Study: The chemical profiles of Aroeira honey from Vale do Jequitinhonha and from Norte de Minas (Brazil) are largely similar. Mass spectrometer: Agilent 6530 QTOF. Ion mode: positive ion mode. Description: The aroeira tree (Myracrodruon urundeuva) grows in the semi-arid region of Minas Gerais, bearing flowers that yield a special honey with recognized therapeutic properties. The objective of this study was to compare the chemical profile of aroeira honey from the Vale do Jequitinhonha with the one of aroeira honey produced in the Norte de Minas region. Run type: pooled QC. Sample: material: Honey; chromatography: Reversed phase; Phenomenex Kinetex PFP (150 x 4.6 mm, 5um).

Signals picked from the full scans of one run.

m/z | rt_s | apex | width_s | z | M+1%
102.506 | 534 | 1.4e3 | 5 | - | -
222.015 | 534 | 1.3e3 | 7 | - | -
414.165 | 534 | 1.1e3 | 5 | - | -
115.055 | 534 | 1.1e3 | 6 | - | -
195.092 | 534 | 2.7e3 | 5 | - | -
143.072 | 534 | 2.1e3 | 5 | - | -
455.153 | 534 | 1.7e3 | 6 | - | -
207.031 | 534 | 1.6e3 | 10 | - | -
128.954 | 534 | 1.5e3 | 5 | - | -
487.027 | 534 | 1.1e3 | 6 | - | -
305.146 | 535 | 2.1e3 | 3 | - | -
245.082 | 535 | 1.5e3 | 4 | - | -
170.073 | 535 | 1.2e3 | 4 | - | -
333.144 | 535 | 1.1e3 | 6 | - | -
425.142 | 535 | 1.0e3 | 7 | - | -
263.028 | 535 | 1.0e3 | 4 | - | -
267.119 | 535 | 2.9e3 | 4 | - | -
334.111 | 535 | 1.6e3 | 7 | - | -
175.122 | 535 | 1.5e3 | 5 | - | -
130.065 | 536 | 4.3e3 | 4 | - | -
116.070 | 536 | 1.7e3 | 6 | - | -
119.049 | 536 | 1.3e3 | 11 | - | -
349.102 | 536 | 1.1e3 | 4 | - | -
299.104 | 537 | 3.5e3 | 4 | - | -
245.135 | 537 | 1.6e3 | 6 | - | -
105.034 | 537 | 1.3e3 | 4 | - | -
355.069 | 537 | 1.2e3 | 4 | - | -
130.195 | 537 | 1.2e3 | 3 | - | -
281.099 | 537 | 1.1e3 | 8 | - | -
133.066 | 537 | 1.8e3 | 6 | - | -
151.076 | 537 | 1.8e3 | 5 | - | -
359.135 | 537 | 1.2e3 | 7 | - | -
327.202 | 538 | 2.7e3 | 4 | - | -
365.157 | 538 | 1.2e3 | 4 | - | -
117.058 | 539 | 4.3e3 | 5 | - | -
409.153 | 539 | 1.3e3 | 5 | - | -
118.065 | 539 | 4.6e3 | 5 | - | -
351.132 | 539 | 2.2e3 | 5 | 1 | 32
128.050 | 540 | 3.1e3 | 5 | - | -
104.050 | 540 | 2.3e3 | 4 | - | -
136.116 | 540 | 1.4e3 | 7 | - | -
200.163 | 540 | 1.2e3 | 6 | - | -
264.121 | 540 | 1.2e3 | 6 | - | -
597.292 | 540 | 1.0e3 | 2 | - | -
121.059 | 540 | 3.9e3 | 4 | - | -
451.214 | 540 | 3.6e3 | 3 | - | -
107.085 | 540 | 3.3e3 | 4 | - | -
257.124 | 540 | 2.4e3 | 4 | - | -
325.073 | 540 | 1.5e3 | 5 | - | -
116.932 | 540 | 1.1e3 | 17 | - | -
371.172 | 540 | 1.0e3 | 5 | - | -
195.156 | 541 | 2.6e3 | 5 | - | -
218.118 | 541 | 2.1e3 | 8 | - | -
435.232 | 541 | 1.8e3 | 3 | - | -
209.086 | 541 | 1.7e3 | 4 | - | -
461.241 | 541 | 1.6e3 | 3 | - | -
453.210 | 541 | 1.5e3 | 2 | - | -
127.008 | 541 | 1.4e3 | 4 | - | -
321.031 | 541 | 1.2e3 | 5 | - | -
263.076 | 541 | 1.7e3 | 4 | - | -
255.090 | 541 | 1.6e3 | 5 | - | -
221.114 | 541 | 1.5e3 | 5 | - | -
239.127 | 542 | 2.8e3 | 6 | - | -
137.964 | 542 | 1.2e3 | 15 | - | -
111.080 | 542 | 1.1e3 | 7 | - | -
259.118 | 542 | 1.0e3 | 5 | - | -
138.967 | 542 | 1.0e3 | 4 | - | -
158.060 | 542 | 1.3e3 | 5 | - | -
245.137 | 543 | 2.4e3 | 13 | - | -
315.154 | 543 | 1.4e3 | 6 | - | -
365.105 | 543 | 1.2e3 | 7 | - | -
334.146 | 543 | 2.0e3 | 3 | - | -
363.162 | 544 | 3.3e3 | 4 | - | -
102.128 | 544 | 1.9e3 | 36 | - | -
299.103 | 544 | 4.2e3 | 4 | - | -
263.139 | 544 | 1.9e3 | 4 | - | -
285.162 | 544 | 1.5e3 | 3 | - | -
331.130 | 544 | 1.4e3 | 11 | - | -
161.060 | 545 | 1.5e3 | 11 | - | -
347.084 | 545 | 1.4e3 | 10 | - | -
281.136 | 545 | 1.1e3 | 5 | - | -
138.059 | 545 | 1.1e3 | 4 | - | -
149.058 | 545 | 1.9e3 | 12 | - | -
129.102 | 545 | 1.4e3 | 10 | - | -
329.111 | 545 | 1.3e3 | 6 | - | -
279.158 | 545 | 1.2e3 | 5 | - | -
195.092 | 546 | 3.0e3 | 4 | - | -
275.146 | 546 | 2.5e3 | 5 | - | -
276.159 | 546 | 1.6e3 | 5 | - | -
351.098 | 546 | 1.0e3 | 10 | - | -
305.149 | 546 | 2.2e3 | 6 | - | -
286.123 | 546 | 1.7e3 | 4 | - | -
261.129 | 546 | 1.7e3 | 10 | - | -
339.167 | 546 | 1.2e3 | 4 | - | -
267.121 | 547 | 2.6e3 | 3 | - | -
167.108 | 547 | 1.5e3 | 6 | - | -
315.159 | 547 | 1.3e3 | 2 | - | -
166.086 | 547 | 1.2e3 | 6 | - | -
199.027 | 547 | 1.2e3 | 10 | - | -
359.131 | 548 | 2.5e3 | 5 | - | -
289.124 | 548 | 2.0e3 | 16 | - | -
167.106 | 548 | 1.7e3 | 5 | - | -
130.193 | 548 | 1.1e3 | 5 | - | -
366.117 | 548 | 3.2e3 | 5 | - | -
488.157 | 548 | 2.5e3 | 4 | - | -
347.124 | 548 | 2.5e3 | 12 | - | -
267.119 | 548 | 2.3e3 | 6 | - | -
215.125 | 548 | 1.5e3 | 9 | - | -
371.166 | 548 | 1.3e3 | 8 | - | -
377.137 | 548 | 1.3e3 | 3 | - | -
344.135 | 549 | 2.5e3 | 4 | - | -
123.099 | 549 | 1.9e3 | 25 | - | -
297.240 | 549 | 1.8e3 | 24 | - | -
455.153 | 549 | 2.8e3 | 4 | - | -
315.154 | 549 | 1.6e3 | 3 | - | -
345.149 | 549 | 1.5e3 | 5 | - | -
313.121 | 549 | 1.4e3 | 7 | - | -
170.997 | 549 | 1.3e3 | 6 | - | -
223.095 | 550 | 2.2e3 | 4 | - | -
309.123 | 550 | 2.0e3 | 3 | - | -
377.145 | 550 | 1.8e3 | 7 | - | -
357.210 | 550 | 1.4e3 | 3 | - | -
379.150 | 550 | 2.7e3 | 7 | - | -
128.951 | 550 | 2.1e3 | 39 | - | -
176.986 | 550 | 1.9e3 | 5 | - | -
123.116 | 550 | 1.5e3 | 7 | - | -
361.140 | 550 | 1.2e3 | 6 | - | -
233.133 | 550 | 1.1e3 | 7 | - | -
127.073 | 550 | 1.1e3 | 8 | - | -
121.029 | 551 | 3.4e3 | 16 | - | -
210.117 | 551 | 1.3e3 | 5 | - | -
537.290 | 551 | 1.1e3 | 4 | - | -
133.101 | 551 | 1.1e3 | 12 | - | -
449.194 | 551 | 2.4e3 | 6 | - | -
447.264 | 551 | 1.9e3 | 5 | - | -
248.095 | 551 | 1.8e3 | 5 | - | -
290.092 | 551 | 1.7e3 | 5 | - | -
553.266 | 551 | 1.6e3 | 3 | - | -
108.085 | 551 | 1.3e3 | 4 | - | -
255.091 | 552 | 4.6e3 | 5 | 1 | 27
415.236 | 552 | 4.1e3 | 4 | - | -
271.066 | 552 | 3.9e3 | 3 | - | -
191.074 | 552 | 3.7e3 | 4 | - | -
393.123 | 552 | 2.5e3 | 5 | - | -
221.103 | 552 | 2.2e3 | 5 | - | -
527.227 | 552 | 2.0e3 | 4 | - | -
497.235 | 552 | 1.8e3 | 4 | - | -
237.078 | 552 | 1.6e3 | 4 | - | -
266.070 | 552 | 1.5e3 | 3 | - | -
457.207 | 552 | 1.4e3 | 4 | - | -
144.079 | 552 | 1.4e3 | 3 | - | -
399.260 | 552 | 1.3e3 | 4 | - | -
124.990 | 552 | 1.2e3 | 8 | - | -
357.149 | 552 | 1.2e3 | 5 | - | -
465.237 | 552 | 1.1e3 | 3 | - | -
361.136 | 552 | 1.1e3 | 3 | - | -
108.995 | 552 | 1.1e3 | 6 | - | -
109.101 | 552 | 4.7e3 | 5 | - | -
199.116 | 552 | 4.7e3 | 4 | 2 | 30
455.209 | 552 | 4.7e3 | 4 | - | -
561.114 | 552 | 4.5e3 | 4 | - | -
563.111 | 552 | 4.5e3 | 3 | 1 | 26
111.081 | 552 | 3.7e3 | 4 | - | -
225.058 | 552 | 3.3e3 | 4 | - | -
143.001 | 552 | 3.3e3 | 5 | - | -
243.023 | 552 | 3.2e3 | 4 | - | -
253.052 | 552 | 2.9e3 | 4 | - | -
541.108 | 552 | 2.5e3 | 4 | - | -
321.096 | 552 | 2.3e3 | 5 | - | -
193.108 | 552 | 2.2e3 | 3 | - | -
223.064 | 552 | 2.1e3 | 5 | - | -
111.011 | 552 | 2.0e3 | 5 | - | -
543.109 | 552 | 2.0e3 | 4 | - | -
308.131 | 552 | 1.9e3 | 7 | - | -
577.088 | 552 | 1.5e3 | 3 | - | -
227.054 | 552 | 1.5e3 | 4 | - | -
231.082 | 552 | 1.2e3 | 7 | - | -
339.085 | 552 | 1.2e3 | 4 | - | -
142.947 | 552 | 1.2e3 | 6 | - | -
123.011 | 552 | 1.1e3 | 5 | - | -
443.133 | 552 | 1.1e3 | 6 | - | -
291.082 | 552 | 1.1e3 | 6 | - | -
599.068 | 552 | 1.0e3 | 3 | - | -
478.231 | 553 | 4.6e3 | 4 | 1 | 36
387.168 | 553 | 4.5e3 | 5 | - | -
172.101 | 553 | 4.4e3 | 5 | 2 | 33
208.122 | 553 | 4.1e3 | 4 | - | -
261.035 | 553 | 3.8e3 | 4 | - | -
239.113 | 553 | 3.8e3 | 5 | 1 | 28
431.206 | 553 | 3.7e3 | 4 | - | -
383.298 | 553 | 2.3e3 | 6 | - | -
597.293 | 553 | 2.3e3 | 4 | - | -
281.044 | 553 | 2.3e3 | 5 | - | -
439.232 | 553 | 2.0e3 | 5 | - | -
551.251 | 553 | 1.7e3 | 4 | - | -
267.064 | 553 | 1.7e3 | 11 | - | -
533.262 | 553 | 1.5e3 | 3 | - | -
465.185 | 553 | 1.4e3 | 5 | - | -
119.018 | 553 | 1.3e3 | 4 | - | -
241.103 | 553 | 1.3e3 | 4 | - | -
409.152 | 553 | 1.2e3 | 6 | - | -
146.094 | 553 | 1.2e3 | 6 | - | -
383.026 | 553 | 1.2e3 | 5 | - | -
245.019 | 553 | 1.1e3 | 5 | - | -
541.225 | 553 | 3.0e3 | 5 | 1 | 37
249.092 | 553 | 2.9e3 | 6 | - | -
105.070 | 553 | 2.8e3 | 6 | - | -
277.095 | 553 | 1.7e3 | 3 | - | -
581.264 | 553 | 1.6e3 | 3 | - | -
314.129 | 553 | 1.3e3 | 5 | - | -
565.281 | 553 | 1.0e3 | 4 | - | -
125.028 | 553 | 1.0e3 | 4 | - | -
318.109 | 554 | 1.4e3 | 6 | - | -
211.087 | 554 | 1.3e3 | 4 | - | -
365.113 | 554 | 1.1e3 | 6 | - | -
141.037 | 555 | 1.4e3 | 11 | - | -
353.114 | 555 | 1.2e3 | 7 | - | -
137.965 | 555 | 1.2e3 | 18 | - | -
347.084 | 555 | 1.8e3 | 3 | - | -
411.201 | 555 | 1.4e3 | 4 | - | -
167.107 | 555 | 1.3e3 | 6 | - | -
147.056 | 556 | 4.5e3 | 4 | - | -
303.137 | 556 | 2.5e3 | 16 | - | -
362.197 | 556 | 1.8e3 | 4 | - | -
331.131 | 556 | 1.4e3 | 12 | - | -
126.967 | 556 | 1.1e3 | 3 | - | -
127.073 | 556 | 1.1e3 | 6 | - | -
144.066 | 556 | 4.5e3 | 3 | - | -
234.148 | 556 | 1.4e3 | 5 | - | -
186.148 | 556 | 1.3e3 | 12 | - | -
411.161 | 557 | 4.1e3 | 5 | - | -
257.100 | 557 | 1.8e3 | 4 | - | -
228.102 | 557 | 1.4e3 | 5 | - | -
267.114 | 557 | 1.0e3 | 12 | - | -
287.102 | 557 | 4.6e3 | 4 | 1 | 18
319.173 | 557 | 2.3e3 | 5 | - | -
152.980 | 557 | 1.1e3 | 5 | - | -
267.118 | 557 | 1.1e3 | 5 | - | -
335.099 | 557 | 1.0e3 | 4 | - | -
271.086 | 558 | 3.0e3 | 6 | - | -
336.107 | 558 | 1.7e3 | 5 | - | -
105.033 | 558 | 1.5e3 | 8 | - | -
345.148 | 558 | 1.4e3 | 13 | - | -
255.107 | 558 | 1.3e3 | 5 | - | -
245.082 | 558 | 1.3e3 | 5 | - | -
109.069 | 558 | 1.2e3 | 5 | - | -
193.142 | 558 | 1.2e3 | 4 | - | -
207.031 | 558 | 1.2e3 | 18 | - | -
261.051 | 558 | 1.1e3 | 4 | - | -
279.159 | 558 | 1.1e3 | 23 | - | -
215.082 | 558 | 4.0e3 | 5 | - | -
169.076 | 558 | 3.2e3 | 4 | - | -
289.162 | 558 | 2.8e3 | 6 | - | -
469.134 | 559 | 1.6e3 | 4 | - | -
264.123 | 559 | 1.1e3 | 11 | - | -
116.930 | 559 | 1.1e3 | 2 | - | -
134.892 | 559 | 1.1e3 | 9 | - | -
337.090 | 559 | 1.9e3 | 6 | - | -
152.903 | 559 | 1.2e3 | 14 | - | -
239.085 | 559 | 1.0e3 | 5 | - | -
347.083 | 560 | 1.8e3 | 4 | - | -
167.036 | 560 | 1.1e3 | 4 | - | -
441.801 | 560 | 1.6e3 | 24 | - | -
158.058 | 560 | 1.2e3 | 8 | - | -
307.177 | 561 | 2.9e3 | 3 | - | -
188.070 | 561 | 2.0e3 | 7 | - | -
289.124 | 561 | 1.3e3 | 7 | - | -
217.100 | 562 | 2.7e3 | 6 | - | -
389.178 | 562 | 1.6e3 | 6 | - | -
123.044 | 562 | 1.5e3 | 6 | - | -
439.156 | 562 | 1.3e3 | 5 | - | -
171.094 | 562 | 1.3e3 | 5 | - | -
143.072 | 562 | 1.2e3 | 3 | - | -
126.968 | 562 | 1.1e3 | 5 | - | -
265.004 | 562 | 4.4e3 | 5 | 1 | 15
381.115 | 562 | 3.8e3 | 7 | - | -
399.042 | 562 | 3.3e3 | 4 | - | -
351.104 | 562 | 3.0e3 | 7 | - | -
347.123 | 562 | 2.9e3 | 12 | - | -
351.135 | 562 | 2.2e3 | 5 | - | -
204.011 | 562 | 1.9e3 | 5 | - | -
275.996 | 562 | 1.7e3 | 5 | - | -
483.145 | 562 | 1.2e3 | 4 | - | -
943.991 | 562 | 1.1e3 | 69 | - | -
249.025 | 563 | 3.3e3 | 4 | 1 | 27
153.028 | 563 | 3.1e3 | 4 | - | -
379.101 | 563 | 2.7e3 | 4 | - | -
421.020 | 563 | 2.7e3 | 3 | - | -
286.202 | 563 | 2.6e3 | 6 | - | -
244.046 | 563 | 2.0e3 | 4 | - | -
349.097 | 563 | 1.9e3 | 12 | - | -
427.037 | 563 | 1.9e3 | 4 | - | -
385.049 | 563 | 1.8e3 | 3 | - | -
114.091 | 563 | 1.7e3 | 11 | - | -
305.153 | 563 | 1.6e3 | 10 | - | -
414.270 | 563 | 1.5e3 | 15 | - | -
403.153 | 563 | 1.4e3 | 7 | - | -
383.066 | 563 | 1.3e3 | 3 | - | -
261.045 | 563 | 1.3e3 | 8 | - | -
358.153 | 563 | 1.1e3 | 6 | - | -
352.101 | 563 | 1.1e3 | 5 | - | -
303.101 | 563 | 1.1e3 | 5 | - | -
395.077 | 563 | 1.1e3 | 4 | - | -
338.951 | 563 | 1.1e3 | 4 | - | -
175.006 | 563 | 1.0e3 | 4 | - | -
191.001 | 563 | 4.7e3 | 4 | 1 | 12
547.200 | 563 | 2.2e3 | 5 | 1 | 32
149.096 | 563 | 1.8e3 | 6 | - | -
147.983 | 563 | 1.7e3 | 5 | - | -
300.996 | 563 | 1.5e3 | 5 | - | -
263.123 | 563 | 1.5e3 | 6 | - | -
151.076 | 563 | 1.3e3 | 5 | - | -
170.996 | 563 | 1.2e3 | 23 | - | -
165.127 | 563 | 1.1e3 | 6 | - | -
189.127 | 563 | 1.1e3 | 9 | - | -
251.014 | 564 | 3.2e3 | 5 | - | -
418.243 | 564 | 2.6e3 | 4 | - | -
123.082 | 564 | 2.5e3 | 5 | - | -
315.155 | 564 | 1.8e3 | 12 | - | -
450.233 | 564 | 1.2e3 | 8 | - | -
279.020 | 564 | 1.2e3 | 4 | - | -
108.055 | 564 | 1.2e3 | 6 | - | -
207.139 | 564 | 3.6e3 | 4 | - | -
371.168 | 564 | 2.4e3 | 6 | - | -
119.087 | 564 | 1.7e3 | 4 | - | -
189.126 | 564 | 1.6e3 | 5 | - | -
123.117 | 564 | 1.1e3 | 17 | - | -
158.097 | 564 | 1.1e3 | 10 | - | -
371.228 | 565 | 2.4e3 | 4 | - | -
347.086 | 565 | 1.9e3 | 3 | - | -
111.044 | 565 | 1.5e3 | 8 | - | -
265.106 | 565 | 1.1e3 | 5 | - | -
445.155 | 565 | 1.3e3 | 9 | - | -
388.131 | 565 | 1.1e3 | 6 | - | -
331.132 | 565 | 1.1e3 | 7 | - | -
317.157 | 565 | 1.0e3 | 10 | - | -
118.086 | 566 | 2.7e3 | 110 | - | -
388.252 | 566 | 1.4e3 | 3 | - | -
216.126 | 566 | 1.2e3 | 19 | - | -
381.143 | 566 | 2.9e3 | 33 | - | -
174.055 | 566 | 1.2e3 | 12 | - | -
463.171 | 567 | 1.9e3 | 17 | 1 | 44
139.076 | 567 | 1.6e3 | 13 | - | -
186.148 | 567 | 1.6e3 | 13 | - | -
110.071 | 567 | 1.3e3 | 18 | - | -
179.071 | 567 | 1.1e3 | 19 | - | -
113.964 | 567 | 2.3e3 | 35 | - | -
303.134 | 567 | 2.3e3 | 5 | - | -
270.086 | 567 | 1.9e3 | 4 | - | -
315.149 | 567 | 1.8e3 | 3 | - | -
183.092 | 567 | 1.7e3 | 6 | - | -
290.103 | 567 | 1.6e3 | 8 | - | -
339.085 | 567 | 1.5e3 | 4 | - | -
225.106 | 567 | 1.1e3 | 2 | - | -
176.071 | 568 | 2.7e3 | 5 | - | -
283.172 | 568 | 1.2e3 | 4 | - | -
265.022 | 568 | 1.3e3 | 16 | - | -
385.083 | 568 | 1.1e3 | 5 | - | -
185.107 | 569 | 2.9e3 | 5 | - | -
120.081 | 569 | 2.8e3 | 5 | - | -
292.166 | 569 | 1.2e3 | 4 | - | -
485.163 | 569 | 1.2e3 | 12 | - | -
345.154 | 569 | 1.2e3 | 6 | - | -
109.077 | 569 | 1.1e3 | 4 | - | -
347.086 | 569 | 1.9e3 | 2 | - | -
245.134 | 569 | 1.2e3 | 8 | - | -
215.126 | 570 | 4.5e3 | 18 | - | -
425.162 | 570 | 2.1e3 | 4 | - | -
149.058 | 570 | 1.8e3 | 5 | - | -
108.045 | 570 | 1.2e3 | 6 | - | -
138.965 | 570 | 1.2e3 | 10 | - | -
120.908 | 570 | 1.1e3 | 20 | - | -
411.155 | 570 | 2.0e3 | 5 | - | -
267.119 | 570 | 1.4e3 | 7 | - | -
234.146 | 570 | 1.2e3 | 6 | - | -
345.149 | 570 | 1.2e3 | 4 | - | -
407.188 | 571 | 2.3e3 | 4 | - | -
158.061 | 571 | 1.6e3 | 8 | - | -
315.157 | 571 | 1.5e3 | 9 | - | -
309.120 | 571 | 1.4e3 | 4 | - | -
412.155 | 571 | 1.0e3 | 4 | - | -
188.071 | 572 | 3.1e3 | 5 | - | -
242.153 | 572 | 1.4e3 | 5 | - | -
353.113 | 572 | 1.0e3 | 4 | - | -
311.113 | 572 | 2.1e3 | 13 | - | -
148.039 | 572 | 1.2e3 | 16 | - | -
274.118 | 573 | 3.5e3 | 5 | 1 | 29
337.090 | 573 | 3.3e3 | 7 | - | -
334.109 | 573 | 3.0e3 | 24 | - | -
128.070 | 573 | 2.5e3 | 6 | - | -
116.976 | 573 | 2.2e3 | 15 | - | -
311.137 | 573 | 1.5e3 | 7 | - | -
160.075 | 573 | 1.2e3 | 10 | - | -
240.137 | 573 | 1.2e3 | 6 | - | -
126.967 | 573 | 1.1e3 | 11 | - | -
476.181 | 573 | 1.1e3 | 8 | - | -
243.112 | 573 | 1.3e3 | 5 | - | -
347.125 | 574 | 2.8e3 | 11 | - | -
243.940 | 574 | 1.2e3 | 6 | - | -
257.096 | 574 | 1.1e3 | 5 | - | -
